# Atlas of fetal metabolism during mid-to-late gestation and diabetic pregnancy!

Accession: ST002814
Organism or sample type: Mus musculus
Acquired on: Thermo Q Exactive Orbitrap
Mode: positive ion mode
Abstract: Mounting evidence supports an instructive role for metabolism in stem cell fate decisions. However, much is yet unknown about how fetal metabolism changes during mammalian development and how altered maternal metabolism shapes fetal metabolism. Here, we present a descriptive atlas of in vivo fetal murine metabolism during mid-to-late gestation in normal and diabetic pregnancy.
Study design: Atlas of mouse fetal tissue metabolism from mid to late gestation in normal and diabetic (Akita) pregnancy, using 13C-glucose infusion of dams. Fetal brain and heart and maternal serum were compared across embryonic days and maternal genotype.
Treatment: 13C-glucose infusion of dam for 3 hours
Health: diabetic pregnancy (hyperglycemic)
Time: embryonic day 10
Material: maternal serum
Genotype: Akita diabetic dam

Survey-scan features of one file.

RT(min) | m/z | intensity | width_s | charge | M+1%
8.14 | 113.0709 | 1.7e5 | 19 | - | -
8.14 | 168.0432 | 1.6e5 | 22 | - | -
8.14 | 468.1918 | 8.0e4 | 13 | - | -
8.14 | 504.1842 | 7.3e4 | 25 | - | -
8.14 | 506.1382 | 5.8e4 | 13 | - | -
8.14 | 238.0915 | 5.7e4 | 22 | - | -
8.14 | 70.0649 | 5.1e4 | 16 | - | -
8.14 | 744.0361 | 4.9e4 | 9 | - | -
8.14 | 133.0969 | 4.7e4 | 13 | - | -
8.14 | 219.1737 | 4.3e4 | 84 | - | -
8.14 | 339.0454 | 2.7e4 | 45 | - | -
8.14 | 155.1062 | 2.3e4 | 84 | - | -
8.19 | 179.1126 | 2.2e5 | 16 | - | -
8.19 | 176.0945 | 1.6e5 | 13 | - | -
8.19 | 176.0961 | 1.6e5 | 13 | - | -
8.19 | 176.0391 | 1.5e5 | 19 | - | -
8.19 | 212.0600 | 1.2e5 | 32 | - | -
8.19 | 176.1299 | 1.2e5 | 10 | - | -
8.19 | 256.1644 | 1.0e5 | 111 | - | -
8.19 | 363.0341 | 9.1e4 | 19 | - | -
8.19 | 144.0651 | 7.7e4 | 22 | - | -
8.19 | 387.1892 | 7.2e4 | 13 | - | -
8.19 | 176.1343 | 6.8e4 | 13 | - | -
8.19 | 473.0087 | 5.4e4 | 52 | - | -
8.19 | 188.1278 | 2.6e4 | 78 | - | -
8.19 | 212.0775 | 2.5e4 | 55 | - | -
8.25 | 334.0812 | 2.5e5 | 26 | - | -
8.25 | 286.1024 | 1.0e5 | 13 | - | -
8.25 | 351.1076 | 9.8e4 | 19 | - | -
8.25 | 276.1949 | 7.9e4 | 123 | - | -
8.25 | 671.0665 | 5.6e4 | 13 | - | -
8.25 | 350.1544 | 4.5e4 | 13 | - | -
8.25 | 198.0845 | 3.2e4 | 13 | - | -
8.30 | 354.0105 | 2.2e5 | 16 | - | -
8.30 | 158.0444 | 6.2e4 | 19 | - | -
8.30 | 255.0460 | 5.6e4 | 16 | - | -
8.30 | 329.0820 | 5.2e4 | 55 | - | -
8.30 | 212.1080 | 4.0e4 | 42 | - | -
8.30 | 105.0741 | 3.5e4 | 81 | - | -
8.30 | 212.1153 | 3.3e4 | 61 | - | -
8.30 | 195.1222 | 3.0e4 | 78 | - | -
8.30 | 134.0809 | 2.4e4 | 23 | - | -
8.30 | 178.0350 | 1.7e4 | 36 | - | -
8.35 | 234.9954 | 2.1e5 | 19 | - | -
8.35 | 212.0118 | 1.2e5 | 26 | - | -
8.35 | 360.1486 | 1.2e5 | 32 | 1 | 22
8.35 | 145.0492 | 1.2e5 | 19 | - | -
8.35 | 88.1124 | 1.0e5 | 16 | - | -
8.35 | 190.0467 | 6.5e4 | 16 | - | -
8.35 | 235.1160 | 6.5e4 | 19 | - | -
8.35 | 226.0371 | 5.3e4 | 13 | - | -
8.35 | 163.0596 | 4.8e4 | 16 | - | -
8.35 | 247.1278 | 4.7e4 | 16 | - | -
8.35 | 560.0771 | 4.3e4 | 13 | - | -
8.35 | 487.0792 | 3.8e4 | 13 | - | -
8.35 | 293.2345 | 3.7e4 | 26 | - | -
8.35 | 549.1506 | 3.5e4 | 19 | - | -
8.35 | 112.0869 | 2.9e4 | 78 | - | -
8.35 | 366.1690 | 2.4e4 | 22 | - | -
8.35 | 252.1433 | 2.3e4 | 45 | - | -
8.35 | 143.1063 | 2.0e4 | 36 | - | -
8.35 | 100.1123 | 1.4e4 | 32 | - | -
8.40 | 236.0892 | 2.3e5 | 19 | - | -
8.40 | 446.1782 | 1.5e5 | 19 | - | -
8.40 | 279.1282 | 1.2e5 | 16 | 1 | 24
8.40 | 102.0543 | 9.8e4 | 22 | - | -
8.40 | 189.0864 | 6.9e4 | 19 | - | -
8.40 | 664.0744 | 6.2e4 | 19 | 1 | 68
8.40 | 257.0611 | 5.9e4 | 19 | - | -
8.40 | 195.0021 | 4.8e4 | 13 | - | -
8.40 | 298.0872 | 3.9e4 | 19 | - | -
8.40 | 680.0504 | 3.6e4 | 13 | - | -
8.40 | 447.9891 | 2.7e4 | 52 | - | -
8.40 | 180.1589 | 2.6e4 | 52 | - | -
8.40 | 157.0967 | 2.2e4 | 36 | - | -
8.40 | 565.1276 | 2.1e4 | 16 | - | -
8.40 | 203.1832 | 1.8e4 | 29 | - | -
8.40 | 434.3327 | 1.6e4 | 33 | - | -
8.46 | 235.0512 | 2.7e5 | 19 | - | -
8.46 | 235.1856 | 2.4e5 | 19 | - | -
8.46 | 235.0793 | 2.4e5 | 16 | - | -
8.46 | 235.0821 | 2.2e5 | 23 | - | -
8.46 | 205.0813 | 1.9e5 | 16 | - | -
8.46 | 305.1444 | 1.8e5 | 13 | 1 | 21
8.46 | 257.0735 | 1.5e5 | 19 | 1 | 9
8.46 | 195.0422 | 1.4e5 | 19 | - | -
8.46 | 235.1338 | 1.3e5 | 16 | - | -
8.46 | 234.9993 | 1.2e5 | 23 | - | -
8.46 | 428.0351 | 1.0e5 | 16 | - | -
8.46 | 371.9954 | 9.4e4 | 16 | - | -
8.46 | 235.0757 | 8.5e4 | 16 | - | -
8.46 | 235.1406 | 7.8e4 | 16 | - | -
8.46 | 146.0266 | 6.8e4 | 23 | - | -
8.46 | 241.1537 | 5.6e4 | 129 | - | -
8.46 | 240.1416 | 5.3e4 | 99 | - | -
8.46 | 663.0751 | 5.3e4 | 19 | - | -
8.46 | 215.0935 | 5.0e4 | 84 | - | -
8.46 | 679.0519 | 4.2e4 | 13 | - | -
8.46 | 235.0450 | 3.9e4 | 19 | - | -
8.46 | 313.0685 | 3.8e4 | 19 | - | -
8.46 | 298.1001 | 2.6e4 | 13 | - | -
8.46 | 343.1224 | 2.6e4 | 22 | - | -
8.46 | 143.0812 | 2.5e4 | 39 | - | -
8.46 | 228.2315 | 1.9e4 | 39 | - | -
8.46 | 186.1484 | 1.9e4 | 39 | - | -
8.46 | 196.0801 | 1.8e4 | 36 | - | -
8.46 | 280.1616 | 1.8e4 | 26 | - | -
8.46 | 290.2679 | 1.3e4 | 26 | - | -
8.51 | 212.0838 | 1.0e5 | 74 | - | -
8.51 | 370.9980 | 9.2e4 | 16 | - | -
8.51 | 326.1255 | 6.1e4 | 16 | - | -
8.51 | 472.0082 | 4.9e4 | 58 | - | -
8.51 | 168.0287 | 3.8e4 | 26 | - | -
8.51 | 372.9928 | 3.7e4 | 13 | - | -
8.51 | 172.0710 | 2.7e4 | 22 | - | -
8.51 | 165.1131 | 1.5e4 | 30 | - | -
8.51 | 150.1120 | 1.5e4 | 23 | - | -
8.51 | 541.0801 | 1.5e4 | 13 | - | -
8.57 | 263.0123 | 1.5e5 | 16 | - | -
8.57 | 212.1302 | 9.3e4 | 23 | - | -
8.57 | 212.0860 | 8.0e4 | 42 | - | -
8.57 | 365.1040 | 4.7e4 | 23 | - | -
8.57 | 231.0967 | 4.2e4 | 13 | - | -
8.57 | 125.0708 | 3.1e4 | 78 | - | -
8.57 | 555.0889 | 3.0e4 | 13 | - | -
8.57 | 260.0520 | 2.9e4 | 13 | - | -
8.57 | 251.0688 | 2.8e4 | 39 | - | -
8.57 | 523.0695 | 2.1e4 | 20 | - | -
8.57 | 345.0590 | 1.5e4 | 16 | - | -
8.62 | 126.1024 | 1.1e5 | 20 | - | -
8.62 | 371.1856 | 7.0e4 | 30 | - | -
8.62 | 175.0822 | 6.3e4 | 13 | - | -
8.62 | 191.0657 | 5.3e4 | 20 | - | -
8.62 | 255.0635 | 3.8e4 | 13 | - | -
8.62 | 206.0659 | 2.4e4 | 36 | - | -
8.62 | 255.0078 | 2.3e4 | 16 | - | -
8.62 | 315.1481 | 1.9e4 | 20 | - | -
8.68 | 323.1800 | 1.7e5 | 16 | 1 | 27
8.68 | 329.0942 | 1.7e5 | 33 | 1 | 12
8.68 | 122.0810 | 6.8e4 | 84 | - | -
8.68 | 315.0187 | 6.3e4 | 29 | - | -
8.68 | 329.1999 | 5.6e4 | 16 | - | -
8.68 | 157.0797 | 4.9e4 | 42 | - | -
8.68 | 376.1415 | 4.0e4 | 20 | - | -
8.68 | 136.0965 | 2.6e4 | 13 | - | -
8.68 | 492.9865 | 2.5e4 | 23 | - | -
8.68 | 110.0713 | 2.4e4 | 42 | - | -
8.68 | 393.0558 | 2.4e4 | 20 | - | -
8.68 | 326.1898 | 2.1e4 | 13 | - | -
8.68 | 212.1109 | 1.8e4 | 36 | - | -
8.68 | 651.1060 | 1.5e4 | 16 | - | -
8.68 | 330.0719 | 1.5e4 | 13 | - | -
8.68 | 236.0725 | 1.3e4 | 29 | - | -
8.73 | 234.0764 | 3.4e5 | 29 | - | -
8.73 | 377.1442 | 1.9e5 | 23 | - | -
8.73 | 122.0269 | 1.2e5 | 99 | - | -
8.73 | 285.0684 | 1.2e5 | 16 | - | -
8.73 | 212.1256 | 7.8e4 | 13 | - | -
8.73 | 312.1746 | 4.8e4 | 16 | - | -
8.73 | 393.1180 | 4.2e4 | 16 | - | -
8.73 | 314.9259 | 4.2e4 | 23 | - | -
8.73 | 203.0520 | 4.0e4 | 39 | - | -
8.73 | 382.1991 | 2.5e4 | 13 | - | -
8.73 | 375.0071 | 2.2e4 | 16 | - | -
8.73 | 261.1203 | 1.9e4 | 13 | - | -
8.73 | 342.2008 | 1.7e4 | 20 | - | -
8.73 | 204.1225 | 1.6e4 | 16 | - | -
8.73 | 354.0397 | 1.5e4 | 30 | - | -
8.73 | 173.0917 | 1.5e4 | 33 | - | -
8.73 | 315.1082 | 1.3e4 | 13 | - | -
8.73 | 166.0971 | 1.2e4 | 20 | - | -
8.79 | 309.1645 | 3.6e5 | 16 | 1 | 30
8.79 | 400.1434 | 3.5e5 | 16 | 1 | 16
8.79 | 315.1569 | 1.3e5 | 39 | 1 | 11
8.79 | 315.1843 | 1.1e5 | 16 | - | -
8.79 | 250.0501 | 6.8e4 | 23 | - | -
8.79 | 314.9314 | 4.9e4 | 45 | - | -
8.79 | 231.0603 | 3.5e4 | 13 | - | -
8.79 | 359.0294 | 3.1e4 | 20 | - | -
8.79 | 248.1693 | 2.0e4 | 36 | - | -
8.79 | 181.0894 | 2.0e4 | 36 | - | -
8.79 | 193.0943 | 1.6e4 | 13 | - | -
8.84 | 331.0524 | 1.8e5 | 42 | 1 | 10
8.84 | 223.0916 | 1.4e5 | 23 | - | -
8.84 | 164.0078 | 1.3e5 | 13 | - | -
8.84 | 262.1025 | 8.8e4 | 17 | - | -
8.84 | 212.1786 | 7.1e4 | 46 | - | -
8.84 | 456.0848 | 6.5e4 | 13 | - | -
8.84 | 229.1119 | 4.4e4 | 23 | - | -
8.84 | 472.0622 | 4.3e4 | 13 | - | -
8.84 | 224.0952 | 4.1e4 | 23 | - | -
8.84 | 257.1521 | 2.7e4 | 33 | - | -
8.84 | 225.0987 | 2.5e4 | 20 | - | -
8.84 | 78.7689 | 1.9e4 | 39 | - | -
8.84 | 226.1018 | 1.7e4 | 13 | - | -
8.90 | 276.1546 | 1.7e5 | 16 | - | -
8.90 | 212.0631 | 8.2e4 | 65 | - | -
8.90 | 100.0759 | 2.8e4 | 78 | - | -
8.95 | 223.0740 | 1.5e5 | 16 | - | -
8.95 | 212.0127 | 8.4e4 | 48 | - | -
8.95 | 90.0916 | 3.9e4 | 32 | - | -
8.95 | 527.9545 | 3.5e4 | 39 | - | -
9.00 | 293.1293 | 1.5e5 | 20 | - | -
9.00 | 350.1543 | 1.3e5 | 16 | - | -
9.00 | 429.0200 | 1.1e5 | 39 | - | -
9.00 | 526.9968 | 9.8e4 | 29 | - | -
9.00 | 176.9609 | 8.6e4 | 32 | - | -
9.00 | 193.9875 | 3.8e4 | 29 | - | -
9.06 | 416.8589 | 3.4e5 | 13 | - | -
9.06 | 433.8854 | 2.7e5 | 13 | - | -
9.06 | 198.0967 | 2.3e5 | 23 | - | -
9.06 | 414.8827 | 1.9e5 | 16 | - | -
9.06 | 438.8407 | 1.8e5 | 16 | - | -
9.06 | 196.9605 | 1.6e5 | 13 | - | -
9.06 | 336.8924 | 1.4e5 | 16 | - | -
9.06 | 353.9191 | 1.2e5 | 19 | - | -
9.06 | 531.8618 | 9.4e4 | 13 | - | -
9.06 | 98.9844 | 8.3e4 | 13 | - | -
9.06 | 514.8350 | 8.1e4 | 13 | - | -
9.06 | 403.0824 | 7.9e4 | 13 | - | -
9.06 | 218.9422 | 6.6e4 | 13 | - | -
9.06 | 120.9660 | 5.1e4 | 13 | - | -
9.11 | 256.9270 | 1.1e5 | 26 | - | -
9.11 | 329.0037 | 3.2e4 | 78 | - | -
9.11 | 132.0611 | 3.2e4 | 35 | - | -
9.11 | 169.1218 | 2.8e4 | 78 | - | -
9.11 | 748.9263 | 2.2e4 | 23 | - | -
9.16 | 365.1539 | 1.3e5 | 16 | - | -
9.16 | 608.9955 | 6.0e4 | 26 | - | -
9.16 | 294.1140 | 4.6e4 | 20 | - | -
9.16 | 178.0163 | 3.7e4 | 13 | - | -
9.16 | 338.9000 | 3.6e4 | 23 | - | -
9.16 | 102.0915 | 2.5e4 | 78 | - | -
9.16 | 186.1484 | 2.3e4 | 19 | - | -
9.22 | 511.0192 | 3.4e5 | 32 | 1 | 22
9.22 | 74.0969 | 2.2e5 | 19 | - | -
9.22 | 278.9092 | 6.9e4 | 29 | - | -
9.22 | 728.9536 | 5.7e4 | 22 | - | -
9.22 | 237.1073 | 5.3e4 | 13 | - | -
9.22 | 152.1277 | 3.1e4 | 84 | - | -
9.22 | 530.0341 | 2.8e4 | 26 | - | -
9.22 | 195.0873 | 2.7e4 | 84 | - | -
9.22 | 415.0301 | 2.7e4 | 26 | - | -
9.22 | 166.1433 | 2.2e4 | 78 | - | -
9.27 | 508.0011 | 8.4e4 | 13 | - | -
9.27 | 434.9897 | 6.6e4 | 25 | - | -
9.27 | 650.9514 | 4.8e4 | 32 | - | -
9.27 | 131.1176 | 4.3e4 | 19 | - | -
9.27 | 158.0807 | 2.0e4 | 16 | - | -
9.27 | 106.0864 | 1.9e4 | 13 | - | -
9.27 | 206.0662 | 1.8e4 | 13 | - | -
9.33 | 142.9477 | 7.4e4 | 36 | - | -
9.33 | 729.0933 | 4.0e4 | 16 | - | -
9.33 | 257.1516 | 3.1e4 | 16 | - | -
9.33 | 570.9855 | 2.6e4 | 13 | - | -
9.38 | 435.0244 | 1.1e5 | 13 | - | -
9.38 | 337.0478 | 9.9e4 | 16 | - | -
9.38 | 212.1272 | 9.4e4 | 19 | - | -
9.38 | 727.1010 | 6.3e4 | 13 | - | -
9.38 | 629.1241 | 6.1e4 | 13 | - | -
9.38 | 349.0059 | 4.2e4 | 16 | - | -
9.38 | 533.0017 | 4.0e4 | 13 | - | -
9.43 | 340.1805 | 2.4e5 | 13 | - | -
9.43 | 295.1487 | 2.0e5 | 13 | 1 | 30
9.43 | 315.1842 | 1.8e5 | 13 | - | -
9.43 | 191.1020 | 1.1e5 | 42 | - | -
9.43 | 312.1740 | 7.5e4 | 13 | - | -
9.43 | 301.1687 | 6.2e4 | 13 | - | -
9.43 | 147.1123 | 3.5e4 | 52 | - | -
9.43 | 160.0964 | 2.4e4 | 19 | - | -
9.48 | 317.0832 | 1.7e5 | 19 | - | -
9.59 | 629.1023 | 2.7e5 | 18 | - | -
9.64 | 429.9789 | 3.5e5 | 34 | - | -
9.64 | 132.0566 | 2.7e5 | 18 | - | -
9.64 | 86.0594 | 1.6e5 | 18 | - | -
9.64 | 160.0523 | 1.6e5 | 15 | - | -
9.64 | 91.2855 | 1.1e5 | 12 | - | -
9.69 | 73.5243 | 3.7e5 | 21 | - | -
9.69 | 915.2217 | 3.1e5 | 28 | - | -
9.69 | 114.0549 | 2.9e5 | 18 | - | -
9.69 | 292.6966 | 2.5e5 | 18 | - | -
9.74 | 102.0509 | 3.1e5 | 18 | - | -
9.74 | 73.3992 | 1.7e5 | 21 | - | -
9.74 | 88.0360 | 1.5e5 | 21 | - | -
9.74 | 70.0647 | 1.2e5 | 21 | - | -
9.84 | 102.0525 | 2.7e5 | 31 | - | -
9.84 | 304.1602 | 2.5e5 | 12 | - | -
9.84 | 247.1657 | 1.5e5 | 65 | - | -
9.89 | 346.0085 | 3.0e5 | 31 | - | -
9.89 | 276.1554 | 1.5e5 | 13 | - | -
9.94 | 314.9310 | 8.8e4 | 26 | - | -
9.94 | 214.0986 | 8.2e4 | 30 | - | -
9.94 | 212.0135 | 6.4e4 | 30 | - | -
10.00 | 504.1840 | 3.9e5 | 40 | - | -
10.00 | 607.1708 | 1.5e5 | 13 | - | -
10.00 | 217.0814 | 1.2e5 | 61 | - | -
10.00 | 372.0699 | 1.0e5 | 23 | - | -
10.00 | 315.1357 | 9.7e4 | 20 | - | -
10.00 | 212.1286 | 8.4e4 | 36 | - | -
10.00 | 616.1746 | 5.2e4 | 23 | - | -
10.00 | 241.1537 | 4.2e4 | 59 | - | -
10.00 | 119.0895 | 3.3e4 | 59 | - | -
10.05 | 629.1506 | 9.8e4 | 13 | - | -
10.05 | 256.1645 | 8.6e4 | 59 | - | -
10.05 | 212.0606 | 7.6e4 | 26 | - | -
10.05 | 212.1770 | 6.7e4 | 19 | - | -
10.05 | 820.0433 | 6.2e4 | 13 | - | -
10.05 | 391.2828 | 4.2e4 | 59 | - | -
10.05 | 275.0869 | 4.2e4 | 46 | - | -
10.05 | 204.1469 | 4.1e4 | 13 | - | -
10.05 | 721.1096 | 3.7e4 | 13 | - | -
10.05 | 78.7689 | 3.2e4 | 20 | - | -
10.05 | 280.2623 | 2.9e4 | 56 | - | -
10.11 | 315.0163 | 1.1e5 | 23 | - | -
10.11 | 337.1228 | 9.6e4 | 16 | - | -
10.11 | 212.0843 | 5.7e4 | 39 | - | -
10.11 | 526.1663 | 5.6e4 | 16 | - | -
10.11 | 527.9550 | 5.0e4 | 13 | - | -
10.11 | 309.1648 | 4.9e4 | 20 | - | -
10.11 | 315.0940 | 4.5e4 | 16 | - | -
10.11 | 212.0103 | 4.4e4 | 40 | - | -
10.11 | 198.0967 | 4.1e4 | 59 | - | -
10.11 | 240.1416 | 4.0e4 | 56 | - | -
10.11 | 212.1253 | 3.8e4 | 26 | - | -
10.11 | 283.2813 | 3.1e4 | 59 | - | -
10.11 | 215.0936 | 3.0e4 | 39 | - | -
10.16 | 337.0604 | 1.3e5 | 16 | - | -
10.16 | 142.9477 | 8.3e4 | 13 | - | -
10.16 | 429.0208 | 6.5e4 | 13 | - | -
10.16 | 315.1564 | 6.4e4 | 16 | - | -
10.16 | 435.0378 | 4.4e4 | 13 | - | -
10.16 | 315.1030 | 3.6e4 | 13 | - | -
10.16 | 120.0654 | 3.4e4 | 59 | - | -
10.16 | 234.1327 | 3.0e4 | 390 | - | -
10.16 | 199.1687 | 2.3e4 | 394 | - | -
10.16 | 186.1484 | 2.2e4 | 60 | - | -
10.16 | 299.3043 | 2.1e4 | 49 | - | -
10.16 | 106.0864 | 1.4e4 | 36 | - | -
10.21 | 613.1572 | 3.0e5 | 16 | 1 | 28
10.21 | 156.0764 | 1.2e5 | 26 | - | -
10.21 | 190.1069 | 1.2e5 | 65 | - | -
10.21 | 147.0760 | 5.7e4 | 39 | - | -
10.21 | 353.0250 | 4.5e4 | 16 | - | -
10.21 | 122.0811 | 4.0e4 | 43 | - | -
10.21 | 237.1954 | 2.4e4 | 56 | - | -
10.21 | 164.0914 | 2.0e4 | 40 | - | -
10.21 | 174.1121 | 1.6e4 | 56 | - | -
10.21 | 172.0964 | 1.6e4 | 49 | - | -
10.27 | 122.0269 | 8.0e4 | 62 | - | -
10.27 | 394.1442 | 3.9e4 | 16 | - | -
10.27 | 194.0656 | 3.9e4 | 16 | - | -
10.27 | 177.0389 | 2.6e4 | 20 | - | -
10.27 | 166.1434 | 2.4e4 | 60 | - | -
10.27 | 212.1151 | 2.0e4 | 23 | - | -
10.27 | 277.1985 | 1.3e4 | 43 | - | -
10.27 | 246.1329 | 1.3e4 | 46 | - | -
10.27 | 244.1898 | 1.1e4 | 56 | - | -
10.32 | 711.1236 | 5.5e4 | 13 | - | -
10.32 | 370.0965 | 4.7e4 | 13 | - | -
10.32 | 435.0273 | 4.3e4 | 23 | - | -
10.32 | 556.1354 | 2.1e4 | 16 | - | -
10.32 | 169.1331 | 1.4e4 | 49 | - | -
10.32 | 148.0601 | 1.3e4 | 46 | - | -
10.32 | 166.0859 | 9.3e3 | 99 | - | -
10.38 | 293.0390 | 1.7e5 | 23 | - | -
10.38 | 429.0102 | 7.3e4 | 26 | - | -
10.38 | 163.0531 | 3.7e4 | 46 | - | -
10.38 | 625.9128 | 3.1e4 | 20 | - | -
10.38 | 327.0069 | 2.2e4 | 52 | - | -
10.38 | 142.0859 | 1.8e4 | 56 | - | -
10.38 | 413.0329 | 1.2e4 | 17 | - | -
10.38 | 278.9091 | 1.1e4 | 30 | - | -
10.38 | 132.0765 | 1.1e4 | 36 | - | -
10.38 | 196.0800 | 1.0e4 | 33 | - | -
10.43 | 292.9596 | 1.4e5 | 23 | - | -
10.43 | 294.1173 | 2.3e4 | 17 | - | -
10.43 | 120.9565 | 2.2e4 | 17 | - | -
10.43 | 304.2467 | 1.9e4 | 56 | - | -
10.43 | 256.9273 | 1.8e4 | 17 | - | -
10.43 | 139.9786 | 1.7e4 | 17 | - | -
10.43 | 202.9574 | 1.1e4 | 13 | - | -
10.43 | 290.2678 | 1.1e4 | 46 | - | -
10.49 | 133.0275 | 3.8e5 | 17 | - | -
10.49 | 252.9763 | 3.5e5 | 20 | - | -
10.49 | 137.9828 | 2.9e5 | 23 | - | -
10.49 | 363.0141 | 1.2e5 | 17 | - | -
10.49 | 230.9944 | 1.0e5 | 17 | - | -
10.49 | 176.9610 | 1.0e5 | 30 | - | -
10.49 | 371.0187 | 9.9e4 | 36 | 1 | 13
10.49 | 367.9696 | 9.8e4 | 17 | - | -
10.49 | 293.1462 | 9.5e4 | 26 | - | -
10.49 | 235.9498 | 6.7e4 | 20 | - | -
10.49 | 482.9634 | 6.1e4 | 17 | - | -
10.49 | 250.0167 | 6.0e4 | 13 | - | -
10.49 | 597.9567 | 5.9e4 | 13 | - | -
10.49 | 136.0212 | 4.8e4 | 292 | - | -
10.49 | 937.9816 | 4.3e4 | 13 | - | -
10.49 | 372.9252 | 3.9e4 | 17 | - | -
10.49 | 153.9567 | 3.9e4 | 20 | - | -
10.49 | 388.0451 | 3.3e4 | 36 | - | -
